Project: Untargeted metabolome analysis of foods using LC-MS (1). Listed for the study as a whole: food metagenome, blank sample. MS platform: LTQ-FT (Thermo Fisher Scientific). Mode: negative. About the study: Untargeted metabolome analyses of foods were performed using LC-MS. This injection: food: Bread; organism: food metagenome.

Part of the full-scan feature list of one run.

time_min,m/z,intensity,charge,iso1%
9.27,272.959,3.8e5,-,-
9.31,388.937,1.1e5,-,-
9.56,730.879,6.6e4,1,73
9.60,586.905,1.8e5,-,-
9.60,729.882,6.9e4,-,-
9.63,386.939,5.0e5,1,34
9.63,614.900,2.2e5,-,-
9.63,728.881,7.5e4,-,-
9.65,472.925,1.2e5,1,40
9.65,587.906,1.2e5,-,-
9.65,588.903,1.1e5,1,50
9.68,504.915,6.5e4,1,18
9.71,615.901,1.4e5,1,12
9.71,389.938,4.6e4,-,-
9.74,500.919,6.8e5,1,50
9.74,272.959,6.7e5,1,20
9.74,516.897,2.1e5,1,30
9.74,616.898,1.3e5,1,58
9.74,402.917,1.1e5,1,20
9.77,630.878,7.0e4,1,56
9.77,602.883,6.2e4,1,60
9.77,288.937,5.3e4,1,14
10.30,1246.398,1.2e5,2,95
10.35,1165.372,6.0e4,2,100
10.35,1327.423,5.9e4,2,137
10.40,1084.344,7.9e4,2,96
10.40,1003.318,7.6e4,2,69
10.54,384.935,1.8e5,-,-
10.71,861.850,7.8e4,-,-
10.79,962.828,1.2e5,1,19
10.79,929.838,6.5e4,-,-
10.79,970.816,6.2e4,-,-
10.83,384.935,2.8e5,-,-
10.90,1132.797,8.6e4,-,-
10.92,1030.816,1.0e5,-,-
10.92,613.854,5.5e4,-,-
10.92,1268.775,5.4e4,-,-
10.92,783.241,5.2e4,2,59
10.92,521.913,5.1e4,-,-
10.95,690.878,1.4e5,1,13
